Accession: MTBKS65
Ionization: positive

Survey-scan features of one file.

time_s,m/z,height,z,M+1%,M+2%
1139,457.127,3.6e4,-,-,-
1142,235.180,2.8e5,1,22,-
1144,332.171,7.4e4,-,-,-
1148,266.232,3.8e4,-,-,-
1150,469.353,5.6e4,-,-,-
1162,556.105,2.3e5,1,22,-
1162,404.155,1.3e5,1,19,-
1169,387.201,7.6e4,-,-,-
1176,369.111,6.0e4,-,-,-
1195,236.184,5.9e4,-,-,-
1204,266.232,4.2e4,-,-,-
1213,377.041,7.8e4,-,-,-
1217,236.184,6.4e4,-,-,-
1257,540.946,4.0e4,-,-,-
1258,235.180,3.1e5,-,-,-
1260,437.148,2.1e5,1,16,-
1260,437.144,3.2e4,-,-,-
1267,236.184,5.7e4,-,-,-
1273,235.183,4.4e4,-,-,-
1298,348.166,4.9e4,-,-,-
1302,235.180,3.0e5,1,23,-
1323,379.038,6.1e4,-,-,-
1325,381.035,3.0e4,-,-,-
1344,236.184,6.5e4,-,-,-
1362,235.180,3.2e5,-,-,-
1362,496.131,1.2e5,-,-,-
1374,266.232,4.5e4,-,-,-
1379,306.097,1.2e5,-,-,-
1379,323.123,1.1e5,-,-,-
1379,914.370,3.5e4,1,66,-
1379,628.213,3.0e4,-,-,-
1390,469.353,5.6e4,-,-,-
1396,235.180,3.0e5,1,24,-
1400,531.170,1.9e5,1,23,-
1400,772.265,1.2e5,-,-,-
1404,353.134,6.1e4,-,-,-
1404,336.107,4.8e4,-,-,-
1422,469.353,4.5e4,-,-,-
1429,236.184,6.8e4,-,-,-
1434,810.874,4.3e4,-,-,-
1441,235.180,3.3e5,1,19,-
1451,379.038,6.5e4,-,-,-
1461,236.184,5.5e4,-,-,-
1476,469.353,6.0e4,-,-,-
1493,236.184,5.3e4,-,-,-
1499,236.184,7.1e4,-,-,-
1505,378.039,3.9e4,-,-,-
1507,235.180,3.3e5,-,-,-
1509,266.232,4.7e4,-,-,-
1512,737.228,1.8e5,1,39,-
1512,978.323,6.4e4,1,62,-
1523,810.899,5.9e4,-,-,-
1525,619.276,4.2e4,-,-,-
1529,378.039,3.8e4,-,-,-
1535,707.217,4.0e4,1,31,-
1543,235.180,3.3e5,-,-,-
1560,236.184,7.8e4,-,-,-
1576,379.038,6.5e4,1,17,42
1582,236.184,7.3e4,-,-,-
1585,266.232,4.7e4,-,-,-
1590,224.186,3.5e4,-,-,-
1592,224.185,3.0e4,-,-,-
1598,469.353,6.6e4,-,-,-
1600,266.232,4.8e4,-,-,-
1604,236.184,7.7e4,-,-,-
1620,235.180,3.5e5,1,21,-
1629,470.356,3.2e4,-,-,-
1641,235.180,3.8e5,1,20,-
1656,266.232,4.4e4,-,-,-
1663,236.184,7.4e4,-,-,-
1676,469.353,5.9e4,-,-,-
1678,236.184,7.5e4,-,-,-
1682,469.353,5.7e4,-,-,-
1693,236.184,8.3e4,-,-,-
1693,810.373,5.3e4,-,-,-
1699,235.180,3.8e5,-,-,-
1699,235.176,6.1e4,-,-,-
1721,236.184,7.4e4,-,-,-
1726,541.280,3.0e4,-,-,-
1736,381.035,3.0e4,-,-,-
1740,235.180,3.7e5,-,-,-
1746,236.184,6.9e4,-,-,-
1776,235.180,3.6e5,-,-,-
1785,236.184,8.0e4,-,-,-
1794,266.232,4.2e4,-,-,-
1810,811.401,3.0e4,-,-,-
1815,235.180,3.9e5,-,-,-
1822,378.039,4.5e4,-,-,-
1827,236.184,6.3e4,-,-,-
1834,235.180,3.7e5,1,22,-
1844,236.184,8.6e4,-,-,-
1851,470.356,3.0e4,-,-,-
1854,266.232,4.3e4,-,-,-
1865,235.180,3.7e5,-,-,-
1867,609.269,6.6e4,-,-,-
1878,381.035,3.0e4,-,-,-
1880,236.184,8.9e4,-,-,-
1887,811.401,3.0e4,-,-,-
1889,235.180,3.8e5,-,-,-
1889,469.353,7.0e4,-,-,-
1897,540.946,7.8e4,-,-,-
1904,379.038,7.8e4,-,-,-
1904,540.946,7.1e4,-,-,-
1908,469.353,5.1e4,-,-,-
1910,236.184,8.0e4,-,-,-
1917,235.180,4.1e5,-,-,-
1919,266.232,4.4e4,-,-,-
1933,811.919,4.1e4,-,-,-
1940,236.184,8.4e4,-,-,-
1960,266.232,4.3e4,-,-,-
1964,470.356,3.2e4,-,-,-
1979,236.184,7.8e4,-,-,-
1983,236.184,8.5e4,-,-,-
1989,470.356,3.1e4,-,-,-
1995,235.180,3.8e5,-,-,-
1997,469.353,7.1e4,-,-,-
2010,470.356,3.3e4,-,-,-
2019,266.232,4.2e4,-,-,-
2023,235.180,3.9e5,1,21,-
2033,230.248,6.9e4,-,-,-
2037,381.035,3.0e4,-,-,-
2042,236.184,8.3e4,-,-,-
2060,379.038,7.4e4,-,-,-
2072,470.356,3.2e4,-,-,-
2076,235.180,4.2e5,-,-,-
2076,266.232,4.1e4,-,-,-
2078,381.035,3.4e4,-,-,-
2080,376.042,4.9e4,-,-,-
2082,469.353,7.3e4,-,-,-
2084,381.035,3.1e4,-,-,-
2096,381.035,3.2e4,-,-,-
2110,236.184,7.9e4,-,-,-
2115,541.281,3.2e4,-,-,-
2119,381.035,3.3e4,-,-,-
2121,235.180,4.2e5,1,22,-
2121,235.176,7.8e4,-,-,-
2127,266.232,3.8e4,-,-,-
2133,551.351,3.4e4,-,-,-
2147,381.035,3.6e4,-,-,-
2153,235.180,4.3e5,-,-,-
2159,236.184,9.2e4,-,-,-
2161,380.032,1.7e5,1,17,-
2163,266.232,5.3e4,-,-,-
2163,609.291,5.2e4,-,-,-
2163,376.042,5.1e4,1,12,-
2165,235.180,4.1e5,-,-,-
2171,235.180,4.3e5,1,2,-
2187,235.180,4.2e5,-,-,-
2187,404.205,4.6e4,-,-,-
2189,1119.724,1.4e5,-,-,-
2189,266.230,4.4e4,-,-,-
2191,266.232,1.8e5,1,14,-
2191,404.206,9.6e4,1,26,-
2191,249.206,5.9e4,-,-,-
2191,387.180,4.6e4,-,-,-
2191,504.259,3.6e4,-,-,-
2193,469.353,7.4e4,-,-,-
2198,381.035,3.2e4,-,-,-
2202,861.358,4.8e4,-,-,-
2202,505.148,3.6e4,-,-,-
2204,253.086,2.9e6,1,2,1
2204,253.084,7.2e5,1,12,5
2204,253.081,5.2e5,1,17,-
2204,254.089,4.3e5,1,8,-
2204,235.180,4.2e5,-,-,-
2204,505.164,3.6e5,1,31,-
2204,126.542,8.9e4,-,-,-
2204,254.085,7.2e4,-,-,-
2204,126.543,6.0e4,-,-,-
2204,126.544,3.1e4,-,-,-
2204,126.542,3.0e4,-,-,-
2205,253.088,2.8e5,1,16,12
2205,253.090,7.8e4,-,-,-
2207,126.543,3.4e4,-,-,-
2216,235.180,4.2e5,1,22,-
2218,518.324,6.3e4,-,-,-
2223,469.353,8.3e4,-,-,-
2223,1120.727,4.9e4,-,-,-
2227,1118.721,2.0e5,-,-,-
2231,470.356,3.9e4,-,-,-
2233,476.277,6.5e4,1,37,-
2239,236.184,8.9e4,-,-,-
2251,235.180,4.2e5,1,22,-
2251,378.039,5.3e4,-,-,-
2251,381.035,3.4e4,-,-,-
2254,518.324,2.1e5,1,20,-
2270,235.180,4.4e5,-,-,-
2272,379.038,8.1e4,-,-,-
2274,266.232,4.8e4,-,-,-
2280,236.184,9.8e4,1,6,-
2280,381.035,3.6e4,-,-,-
2286,235.180,4.4e5,-,-,-
2286,378.039,5.0e4,-,-,-
2288,266.232,3.9e4,-,-,-
2290,379.038,8.0e4,-,-,-
2290,469.353,7.4e4,-,-,-
2298,541.281,3.6e4,-,-,-
2308,235.180,4.4e5,-,-,-
2308,381.035,3.5e4,-,-,-
2310,377.041,1.0e5,-,-,-
2310,469.353,7.0e4,-,-,-
2324,381.035,3.2e4,-,-,-
2326,235.180,4.6e5,1,22,-
2326,376.042,4.7e4,-,-,-
2328,266.232,4.2e4,-,-,-
2334,380.028,3.5e4,-,-,-
2340,541.281,3.6e4,-,-,-
2342,469.353,6.4e4,-,-,-
2344,236.184,8.8e4,-,-,-
2344,381.035,3.4e4,-,-,-
2354,470.357,3.5e4,-,-,-
2356,235.180,4.5e5,-,-,-
2356,469.353,6.2e4,-,-,-
2358,520.339,3.0e4,-,-,-
2360,381.035,3.3e4,-,-,-
2362,235.180,4.4e5,-,-,-
2368,478.292,3.3e4,-,-,-
2372,236.184,9.6e4,-,-,-
2372,376.042,5.2e4,-,-,-
2378,381.035,3.7e4,-,-,-
2380,235.180,4.4e5,-,-,-
2388,236.184,1.0e5,-,-,-
2394,469.353,6.7e4,-,-,-
2396,520.339,9.8e4,1,22,-
2396,811.400,3.0e4,-,-,-
2398,376.043,4.6e4,-,-,-
2412,381.035,3.5e4,-,-,-
2432,432.238,1.9e5,1,22,-
2432,540.612,1.3e5,-,-,-
2432,532.290,7.1e4,1,37,-
2434,415.211,1.5e5,1,21,-
2434,1023.484,5.0e4,1,52,-
2434,792.239,3.3e4,-,-,-
2436,376.042,5.1e4,-,-,-
2436,381.035,3.5e4,1,23,-
2446,235.180,4.4e5,1,23,-
2450,469.353,6.3e4,-,-,-
2450,378.040,5.1e4,-,-,-
2450,541.281,3.7e4,-,-,-
2453,381.035,3.5e4,-,-,-
2471,470.356,3.0e4,-,-,-
2477,266.232,3.6e4,-,-,-
2479,235.180,4.6e5,1,22,-
2479,454.292,9.0e4,1,34,-
2481,469.353,6.6e4,-,-,-
2503,540.946,1.0e5,-,-,-
2505,376.042,5.4e4,-,-,-
2509,381.035,3.9e4,-,-,-
2511,496.339,1.2e5,1,26,-
2527,266.232,3.4e4,-,-,-
2529,236.184,1.0e5,-,-,-
2537,380.032,2.0e5,1,19,-
2539,381.035,3.6e4,-,-,-
2541,480.308,3.5e4,-,-,-
2543,236.184,9.5e4,-,-,-
2545,378.040,6.0e4,-,-,-
2552,235.180,4.8e5,-,-,-
2560,338.341,7.5e4,-,-,-
2562,381.035,3.6e4,-,-,-
2568,381.035,3.5e4,-,-,-
2570,236.184,1.1e5,-,-,-
2576,235.180,5.1e5,-,-,-
2576,266.232,3.2e4,-,-,-
2578,378.040,5.3e4,-,-,-
2578,469.353,5.1e4,-,-,-
2578,522.355,3.5e4,-,-,-
2580,381.035,3.8e4,1,14,-
2590,381.035,3.8e4,-,-,-
2596,236.184,1.1e5,-,-,-
2600,381.035,3.8e4,-,-,-
2616,609.291,4.7e4,-,-,-
2622,378.031,9.8e4,-,-,-
2624,376.043,5.3e4,-,-,-
2629,541.280,4.2e4,-,-,-
2635,338.341,3.2e4,-,-,-
2647,376.043,5.6e4,-,-,-
2647,381.035,3.7e4,-,-,-
2652,382.029,3.0e4,-,-,-
2656,235.180,5.3e5,-,-,-
2656,380.032,1.9e5,-,-,-
2666,380.032,1.9e5,-,-,-
2670,376.043,5.6e4,-,-,-
2681,236.184,1.2e5,-,-,-
2681,381.035,4.0e4,-,-,-
2688,378.035,6.7e5,-,-,-
2688,463.130,3.1e4,-,-,-
2691,718.546,3.0e4,1,45,-
2698,235.180,5.5e5,-,-,-
2698,541.281,4.1e4,-,-,-
2698,308.000,3.0e4,-,-,-
2708,954.557,3.7e4,-,-,-
2708,932.631,3.1e4,-,-,-
2708,266.232,3.0e4,-,-,-
2710,954.615,2.0e5,1,57,18
2710,469.353,4.0e4,-,-,-
2712,378.035,6.4e5,-,-,-
2712,235.180,5.6e5,-,-,-
2712,613.482,1.8e5,-,-,-
2714,381.035,4.0e4,-,-,-
2717,775.536,6.0e4,1,47,-
2719,236.184,1.1e5,-,-,-
2719,614.485,5.6e4,-,-,-
2723,937.589,4.4e4,-,-,-
2723,308.000,3.4e4,-,-,-
2725,378.035,6.4e5,-,-,-
2725,235.180,5.2e5,-,-,-
2725,266.232,2.9e4,-,-,-
2731,609.291,4.4e4,-,-,-
2735,235.180,5.6e5,1,20,-
2737,380.032,2.1e5,1,21,16
2739,1103.702,3.9e4,-,-,-
2745,376.042,6.9e4,-,-,-
2746,381.035,3.8e4,-,-,-
2748,551.351,3.2e4,-,-,-
2752,236.184,1.2e5,-,-,-
2762,235.180,5.4e5,-,-,-
2764,378.035,6.8e5,-,-,-
2764,716.567,1.4e5,1,41,-
2764,382.029,3.2e4,-,-,-
2765,609.291,4.4e4,-,-,-
2767,541.281,3.3e4,-,-,-
2769,235.180,5.4e5,-,-,-
2771,380.032,2.0e5,1,20,-
2780,378.035,7.0e5,-,-,-
2780,235.180,5.8e5,-,-,-
2780,376.043,6.8e4,-,-,-
2780,382.029,3.1e4,-,-,-
2780,308.000,3.0e4,-,-,-
2788,236.184,1.0e5,-,-,-
2790,726.345,4.3e4,-,-,-
2795,308.000,3.0e4,-,-,-
2799,236.184,1.2e5,-,-,-
2802,376.043,7.1e4,-,-,-
2804,380.032,2.0e5,1,21,3
2807,1123.716,3.5e4,-,-,-
2811,308.000,3.3e4,-,-,-
2813,1102.698,1.0e5,-,-,-
2814,378.035,7.1e5,-,-,-
2814,376.042,7.1e4,-,-,-
2814,382.029,3.3e4,-,-,-
2816,554.176,7.5e4,-,-,-
2825,380.032,2.2e5,-,-,-
2825,236.184,1.1e5,-,-,-
2830,377.041,1.4e5,-,-,-
2830,327.271,3.2e4,-,-,-
2830,308.000,3.0e4,-,-,-
2839,235.180,5.7e5,-,-,-
2840,381.035,4.4e4,1,11,-
2845,308.000,3.7e4,-,-,-
2849,726.345,4.1e4,-,-,-
2852,235.180,6.2e5,-,-,-
2854,378.035,7.1e5,-,-,-
2854,380.032,2.3e5,-,-,-
2856,810.399,7.8e4,-,-,-
2856,609.291,5.0e4,-,-,-
2859,382.029,3.0e4,-,-,-
2869,377.041,1.4e5,-,-,-
2869,381.035,4.2e4,-,-,-
2873,376.043,7.4e4,-,-,-
2873,327.271,3.2e4,-,-,-
2874,378.035,7.2e5,-,-,-
2874,380.032,2.0e5,-,-,-
2874,382.029,3.1e4,-,-,-
2881,327.271,3.1e4,-,-,-
2883,1123.716,4.9e4,-,-,-
2884,308.000,4.1e4,-,-,-
2889,609.291,4.7e4,-,-,-
2891,378.035,7.4e5,-,-,-
2891,235.180,5.7e5,-,-,-
2891,381.035,4.8e4,-,-,-
2891,188.019,3.2e4,-,-,-
2900,541.281,3.3e4,-,-,-
2901,308.000,3.7e4,-,-,-
2905,378.035,7.8e5,-,-,-
2905,1124.721,4.1e4,-,-,-
2907,380.032,2.3e5,1,19,16
2909,236.184,1.2e5,-,-,-
2909,327.271,3.2e4,1,31,-
2912,726.344,4.1e4,-,-,-
2914,308.000,3.3e4,-,-,-
2916,378.035,7.8e5,1,15,29
2916,235.180,5.9e5,-,-,-
2929,378.035,7.1e5,-,-,-
2929,1123.715,5.4e4,-,-,-
2929,327.271,3.1e4,-,-,-
2932,1324.840,4.3e4,1,67,-
2932,811.920,3.0e4,-,-,-
2934,716.534,6.0e4,-,-,-
2936,716.567,5.3e5,1,39,9
2938,738.549,3.9e4,1,41,-
2943,236.184,1.4e5,-,-,-
2943,235.165,3.4e4,-,-,-
2945,716.553,4.0e4,1,42,-
2949,308.000,3.8e4,-,-,-
2952,327.271,3.3e4,-,-,-
2954,378.035,7.6e5,-,-,-
2954,308.000,3.3e4,-,-,-
2961,381.035,3.8e4,-,-,-
2963,378.035,7.0e5,-,-,-
2965,609.270,4.1e4,-,-,-
